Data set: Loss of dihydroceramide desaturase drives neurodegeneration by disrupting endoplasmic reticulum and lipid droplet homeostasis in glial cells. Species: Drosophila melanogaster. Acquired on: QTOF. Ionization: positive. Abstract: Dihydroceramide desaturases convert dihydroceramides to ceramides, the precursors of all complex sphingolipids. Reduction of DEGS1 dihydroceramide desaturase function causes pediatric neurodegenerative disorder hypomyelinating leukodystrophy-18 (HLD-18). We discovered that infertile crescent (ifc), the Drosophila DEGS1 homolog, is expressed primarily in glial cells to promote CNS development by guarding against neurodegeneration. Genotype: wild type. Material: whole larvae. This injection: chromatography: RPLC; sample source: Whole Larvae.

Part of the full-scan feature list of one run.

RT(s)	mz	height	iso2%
141	366.168	3.7e3	-
141	418.880	3.5e3	-
141	310.258	2.2e3	-
141	131.053	1.6e3	-
141	429.333	1.6e3	-
141	255.157	1.4e3	-
142	147.076	8.1e3	-
142	119.085	5.3e3	-
142	105.953	3.7e3	-
142	437.194	3.5e3	-
142	135.083	2.7e3	-
142	293.233	2.7e3	-
142	165.054	2.6e3	-
142	91.054	2.4e3	-
142	397.379	1.9e3	-
142	456.353	1.9e3	-
142	504.352	1.5e3	-
142	148.061	1.4e3	-
142	488.301	9.6e3	-
142	459.249	9.4e3	7
142	473.265	7.6e3	-
142	530.275	3.8e3	15
142	474.281	3.7e3	-
142	281.139	3.2e3	-
143	101.071	1.8e3	-
143	288.290	3.8e3	-
143	241.228	3.3e3	-
143	425.214	1.4e3	-
144	376.260	1.8e3	-
144	301.285	7.9e3	-
144	214.253	4.9e3	-
144	258.243	2.6e3	-
144	131.112	1.7e3	-
145	270.316	1.7e3	-
145	200.237	5.9e3	-
145	383.303	4.7e3	-
145	355.242	1.5e3	-
146	440.862	1.8e3	-
146	290.269	2.8e3	-
147	778.463	2.2e3	-
148	440.277	3.7e3	-
148	272.259	2.0e3	-
149	727.512	6.8e3	12
149	1016.697	1.5e3	-
149	789.433	1.4e3	-
149	194.118	4.9e3	-
149	111.090	1.8e3	-
150	249.207	2.8e3	-
152	368.280	5.8e3	-
152	241.223	1.7e3	-
152	376.260	7.0e3	-
153	288.290	4.7e3	-
153	422.313	8.5e3	-
153	616.463	2.5e3	-
153	606.168	1.5e3	-
154	789.433	4.5e3	-
154	749.493	7.5e3	-
154	157.080	6.4e3	-
154	403.224	5.7e3	-
154	562.205	5.1e3	-
154	465.380	3.9e3	-
154	584.186	3.6e3	-
154	408.224	3.2e3	-
154	172.170	2.5e3	-
154	760.149	2.5e3	-
154	320.268	1.4e3	-
155	318.254	1.0e4	-
155	346.249	9.9e3	-
155	82.052	8.5e3	-
155	93.044	6.4e3	-
155	81.045	3.6e3	-
155	404.219	3.3e3	-
155	791.432	2.6e3	-
155	450.290	1.9e3	-
155	111.055	1.9e3	-
155	428.180	1.8e3	-
155	782.132	1.3e3	-
155	320.308	6.2e3	-
155	95.060	5.3e3	-
155	306.293	2.5e3	-
155	582.439	2.2e3	-
155	790.436	1.8e3	-
155	88.039	1.8e3	-
156	488.312	7.6e3	-
156	387.193	6.1e3	-
156	134.045	5.4e3	-
156	270.243	5.1e3	-
156	474.296	3.6e3	-
156	778.464	5.9e3	19
156	426.182	4.4e3	-
156	338.194	4.1e3	-
156	431.230	2.4e3	-
156	423.316	2.3e3	-
156	298.200	1.9e3	-
156	95.085	1.6e3	-
156	536.139	1.5e3	-
157	230.248	4.6e3	-
157	432.238	3.8e3	-
157	445.246	2.1e3	-
157	354.167	1.5e3	-
157	335.258	5.9e3	-
157	459.249	3.5e3	-
157	577.277	3.1e3	-
157	119.085	1.5e3	-
157	530.275	1.5e3	-
157	1016.601	1.4e3	-
158	516.332	6.9e3	10
158	595.288	6.1e3	10
158	473.264	3.1e3	-
158	617.270	2.0e3	-
158	354.228	4.9e3	-
158	453.167	3.7e3	-
158	502.317	3.0e3	-
158	376.211	1.5e3	-
159	392.184	1.3e3	-
161	311.222	2.1e3	-
162	137.046	1.5e3	-
162	239.225	8.7e3	-
163	225.210	4.0e3	-
163	514.361	3.5e3	-
163	786.778	1.4e3	-
163	792.788	1.8e3	-
164	352.210	2.3e3	-
164	330.228	5.3e3	-
165	770.807	2.3e3	-
165	141.092	1.6e3	-
165	271.154	1.5e3	-
165	113.061	4.6e3	-
166	368.184	1.7e3	-
166	1118.258	1.6e3	-
166	101.071	1.6e3	-
167	147.076	6.6e3	-
167	577.277	3.0e3	-
167	437.194	1.8e3	-
167	1118.160	1.6e3	-
167	241.222	3.4e3	-
167	640.393	1.8e3	-
167	595.288	1.6e3	-
167	312.289	1.4e3	-
168	355.257	6.0e3	-
168	272.259	9.3e3	-
168	254.248	5.3e3	-
168	377.241	3.2e3	-
168	123.053	1.4e3	-
169	456.379	3.1e3	-
169	393.216	3.0e3	-
170	674.504	1.4e3	-
170	136.075	2.4e3	-
170	176.122	1.7e3	-
171	640.896	1.5e3	-
171	165.055	2.3e3	-
172	527.261	2.2e3	-
172	85.910	1.9e3	-
172	402.321	1.9e3	-
172	364.211	1.9e3	-
173	396.311	3.2e3	-
173	227.206	1.7e3	-
173	454.293	2.3e3	-
173	369.184	1.3e3	-
174	553.277	3.9e3	-
174	571.288	3.7e3	-
174	470.306	2.6e3	-
174	380.184	1.4e3	-
174	593.270	1.9e3	-
175	311.258	5.0e3	-
175	456.380	3.6e3	-
175	274.156	2.1e3	-
176	426.342	2.1e3	-
176	957.753	1.8e3	-
176	227.248	1.5e3	-
176	377.241	3.8e3	-
176	442.363	2.5e3	-
176	240.229	1.6e3	-
176	399.297	1.4e3	-
176	355.258	7.1e3	-
177	610.814	1.5e3	-
177	594.843	3.2e3	-
177	341.242	2.6e3	-
177	363.227	1.9e3	-
177	453.228	1.6e3	-
178	385.317	4.3e3	-
179	158.961	6.0e3	-
179	384.311	2.5e3	-
180	113.081	1.4e3	-
180	492.309	2.5e3	-
180	738.117	1.4e3	-
181	386.265	3.6e3	-
181	705.429	2.7e3	-
181	457.296	2.1e3	-
181	540.171	1.5e3	-
181	386.192	1.4e3	-
181	172.133	1.3e3	-
181	182.081	3.1e3	-
181	562.153	2.0e3	-
182	88.040	2.0e3	-
182	719.445	8.3e3	24
182	352.210	5.3e3	-
182	134.045	5.0e3	-
182	209.190	4.6e3	-
182	368.184	2.7e3	-
182	191.180	2.5e3	-
183	444.351	4.2e3	-
183	707.445	3.8e3	-
183	537.317	3.4e3	-
183	445.291	3.0e3	-
183	749.435	2.9e3	-
183	256.300	1.7e3	-
183	366.225	1.5e3	-
184	629.510	7.6e3	9
184	415.314	7.3e3	-
184	102.055	5.8e3	-
184	711.479	5.5e3	11
184	256.264	3.9e3	-
184	59.060	3.2e3	-
184	554.188	2.7e3	-
184	752.133	2.2e3	-
184	576.169	2.0e3	-
184	730.150	1.6e3	-
184	928.094	1.5e3	-
185	482.309	1.6e3	-
185	502.315	1.6e3	-
186	553.277	5.9e3	-
186	571.287	2.6e3	-
187	518.324	3.2e3	-
188	422.327	9.4e3	6
188	266.244	2.0e3	-
188	395.255	1.4e3	-
188	355.242	2.4e3	-
189	369.257	3.7e3	-
189	223.064	3.2e3	15
189	346.223	2.5e3	-
189	496.268	1.4e3	-
190	299.306	4.8e3	-
191	415.316	7.4e3	-
191	536.415	3.9e3	-
191	522.400	3.3e3	-
191	482.309	2.4e3	-
191	1016.415	1.3e3	-
191	414.297	9.5e3	-
191	435.296	3.4e3	-
191	473.251	2.8e3	-
191	774.113	2.0e3	-
191	317.196	1.4e3	-
192	298.347	3.5e3	-
192	107.085	2.8e3	-
192	59.060	2.7e3	-
192	950.076	1.7e3	-
192	417.298	1.6e3	-
192	91.054	1.5e3	-
192	191.180	8.8e3	-
192	121.101	4.1e3	-
192	730.150	3.9e3	13
192	755.442	2.8e3	-
192	109.101	2.7e3	-
192	95.085	2.1e3	-
192	170.117	2.0e3	-
192	310.237	1.7e3	-
192	931.403	1.7e3	-
192	83.085	1.5e3	-
192	746.117	1.4e3	-
193	209.190	8.6e3	-
193	554.188	6.0e3	11
193	579.293	5.8e3	-
193	576.169	4.1e3	-
193	338.233	3.8e3	-
193	619.285	3.8e3	-
193	97.064	2.7e3	-
193	93.070	2.0e3	-
193	253.264	1.4e3	-
193	752.133	4.8e3	-
193	400.207	3.2e3	-
193	928.094	2.6e3	-
193	79.054	1.7e3	-
193	77.038	1.5e3	-
194	313.238	8.8e3	5
194	396.311	7.2e3	-
194	85.028	5.0e3	-
194	366.225	2.7e3	-
194	135.117	2.3e3	-
194	81.070	2.1e3	-
194	487.338	1.6e3	-
194	344.243	6.8e3	-
194	537.317	4.0e3	-
194	721.460	3.5e3	-
195	445.291	2.7e3	-
195	598.150	1.4e3	-
195	416.320	1.9e3	-
196	445.357	1.5e3	-
196	479.384	1.4e3	-
198	411.336	1.3e3	-
198	316.321	2.0e3	-
198	484.385	1.7e3	-
199	368.260	1.4e3	-
200	268.264	7.1e3	-
200	518.324	6.4e3	10
201	242.285	2.8e3	-
202	228.269	3.7e3	-
202	244.228	1.5e3	-
202	426.261	1.4e3	-
202	241.222	3.1e3	-
203	946.768	2.0e3	-
203	131.962	1.4e3	-
205	314.305	4.7e3	-
205	332.331	4.0e3	-
207	490.291	2.6e3	-
208	579.293	4.9e3	11
208	597.303	2.9e3	-
208	619.284	1.5e3	-
208	113.062	2.4e3	-
208	81.912	1.3e3	-
209	382.259	1.9e3	-
209	346.223	1.9e3	-
209	516.308	1.4e3	-
210	404.240	1.7e3	-
210	258.279	1.5e3	-
210	588.830	1.8e3	-
211	455.385	6.3e3	-
211	458.394	1.7e3	-
212	357.274	3.1e3	-
212	339.253	2.9e3	-
212	379.256	2.3e3	-
213	343.259	1.9e3	-
215	214.922	1.7e3	-
216	796.541	2.0e3	-
216	155.129	4.0e3	-
217	362.290	1.5e3	-
217	122.054	2.8e3	-
218	1016.593	1.5e3	-
219	752.515	3.1e3	-
220	445.364	9.6e3	-
220	459.307	2.1e3	-
221	709.462	1.0e4	10
221	134.045	9.3e3	-
221	326.233	3.0e3	-
221	687.479	2.6e3	-
221	740.132	2.2e3	-
221	542.185	1.7e3	-
221	762.111	1.6e3	-
221	352.935	1.0e4	-
221	388.281	6.8e3	-
221	387.330	3.4e3	-
221	88.039	3.0e3	-
221	431.348	2.8e3	-
221	59.060	2.1e3	-
221	402.296	2.0e3	-
222	374.915	6.0e3	-
222	564.169	2.7e3	-
222	388.208	1.7e3	-
222	403.315	1.4e3	-
222	198.953	7.8e3	-
222	708.489	5.0e3	-
222	311.258	2.0e3	-
222	211.205	1.5e3	-
223	452.277	7.5e3	-
223	726.843	2.0e3	-
223	924.787	1.9e3	-
224	340.320	1.6e3	-
225	267.172	2.8e3	-
225	258.279	4.2e3	-
225	368.292	2.2e3	-
226	98.984	3.2e3	-
226	418.306	7.0e3	7
227	664.462	5.8e3	16
227	516.307	4.1e3	-
227	123.090	2.0e3	-
228	748.824	3.0e3	-
229	468.389	1.4e3	-
229	528.899	2.3e3	-
229	383.327	1.8e3	-
230	370.260	4.3e3	-
230	355.242	3.5e3	-
230	497.435	1.5e3	-
231	620.436	6.6e3	13
231	610.811	1.6e3	-
231	392.241	2.2e3	-
231	395.257	1.5e3	-
233	550.879	4.8e3	-
233	90.935	1.4e3	-
234	455.384	1.8e3	-
235	576.410	8.1e3	8
236	102.055	3.6e3	-
236	578.184	2.3e3	-
237	411.358	3.7e3	-
237	556.202	2.0e3	-
237	340.248	1.4e3	-
237	148.061	8.2e3	-
237	416.312	5.0e3	-
237	473.322	4.9e3	12
237	715.510	4.1e3	17
237	482.324	3.9e3	36
237	754.148	1.9e3	-
237	211.205	1.6e3	-
238	431.348	9.6e3	-
238	417.332	5.4e3	-
238	279.159	5.0e3	-
238	510.319	1.4e3	-
238	149.023	9.9e3	-
238	412.359	1.4e3	-
238	59.060	1.4e3	-
239	490.338	1.6e3	-
